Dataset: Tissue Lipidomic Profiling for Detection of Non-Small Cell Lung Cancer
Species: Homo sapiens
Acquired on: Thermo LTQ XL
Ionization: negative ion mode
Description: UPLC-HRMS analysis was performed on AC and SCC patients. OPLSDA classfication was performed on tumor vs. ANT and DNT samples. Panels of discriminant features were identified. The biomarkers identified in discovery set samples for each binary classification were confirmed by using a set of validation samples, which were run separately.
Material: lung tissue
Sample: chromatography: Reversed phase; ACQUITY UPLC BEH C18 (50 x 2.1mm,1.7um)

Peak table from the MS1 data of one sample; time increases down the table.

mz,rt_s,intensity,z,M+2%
830.6084,735,7.2e5,1,15
1177.2914,735,3.0e5,1,28
160.8411,735,2.2e5,-,-
831.6617,735,1.8e5,1,-
224.0273,735,1.5e5,-,-
172.8293,735,1.4e5,-,-
166.0398,735,8.3e4,-,-
136.0505,735,8.3e4,-,-
239.0596,737,9.8e5,-,-
1174.2941,737,7.4e5,1,-
1173.2931,737,6.3e5,-,-
313.0790,737,5.4e5,-,-
149.0086,737,2.9e5,-,-
197.9627,737,1.9e5,-,-
836.6393,737,1.1e5,1,53
1191.2836,737,1.0e5,-,-
1193.2811,737,7.9e4,-,-
1190.2832,737,7.8e4,-,-
240.0586,738,1.2e5,-,-
1142.7362,738,1.2e5,1,67
315.0757,738,9.0e4,-,-
140.0244,738,8.9e4,-,-
846.6696,739,3.0e5,1,-
914.6570,739,2.8e5,1,-
195.0245,739,1.7e5,-,-
154.9728,739,1.3e5,-,-
152.9771,739,1.2e5,-,-
314.0783,739,1.1e5,-,-
777.5323,739,9.3e4,-,-
165.0400,740,5.8e5,-,-
1176.2925,740,5.3e5,-,-
893.6983,740,1.6e5,1,-
709.5444,740,1.1e5,1,-
993.6514,741,1.8e5,1,-
431.1411,741,1.8e5,-,-
896.6762,741,1.7e5,1,-
547.1467,742,3.6e5,1,-
266.0883,742,1.5e5,-,-
172.0509,742,8.5e4,-,-
988.6395,744,1.1e5,-,-
301.0180,744,9.2e4,-,-
941.6396,744,8.7e4,1,-
271.1037,745,3.4e5,-,-
251.0353,747,3.4e5,-,-
475.2555,747,1.3e5,-,-
411.0730,747,7.7e4,-,-
962.6714,748,1.6e5,-,-
708.6181,748,1.1e5,-,-
141.0197,748,9.8e4,-,-
278.0932,748,8.9e4,-,-
709.6209,748,8.7e4,-,-
234.0666,748,8.1e4,-,-
798.6564,749,4.7e5,-,-
886.6423,749,1.7e5,1,-
181.0627,749,1.6e5,-,-
181.0792,749,1.3e5,-,-
209.0630,749,1.2e5,-,-
310.1319,749,1.2e5,-,-
618.5831,749,8.9e4,-,-
902.7079,749,7.8e4,-,-
780.5927,751,9.8e5,1,-
704.5612,751,5.3e5,1,-
235.0629,751,3.7e5,-,-
936.6549,751,3.3e5,1,-
940.6887,751,2.8e5,1,-
703.6011,751,2.6e5,1,-
207.0676,751,1.3e5,-,-
908.6446,751,1.3e5,1,-
747.6007,751,1.0e5,1,-
281.1052,751,9.7e4,-,-
840.6594,751,8.8e4,1,-
102.8533,751,7.9e4,-,-
874.6672,752,4.0e5,1,-
214.4211,752,2.0e5,2,-
1199.7924,752,1.6e5,-,-
899.6886,752,8.0e4,-,-
654.5610,753,7.0e5,-,-
112.9823,753,1.6e5,-,-
901.7041,753,1.3e5,-,-
657.5621,753,1.3e5,-,-
794.6148,753,1.2e5,1,-
963.6760,753,1.0e5,-,-
214.6717,753,9.5e4,-,-
133.0131,753,9.0e4,-,-
800.5833,753,8.1e4,-,-
797.6531,754,9.9e5,-,-
847.6463,754,6.2e5,1,41
249.9782,754,2.6e5,-,-
137.0233,754,2.0e5,-,-
799.6608,754,1.6e5,-,-
235.9259,754,1.4e5,-,-
279.9881,754,1.0e5,-,-
752.5978,754,9.2e4,-,-
132.8667,755,3.4e5,-,-
231.9315,755,2.8e5,-,-
912.6549,755,1.8e5,1,-
782.5999,755,1.5e5,-,-
856.6074,756,1.6e5,-,-
730.5768,757,1.1e6,1,-
868.6080,757,2.8e5,1,-
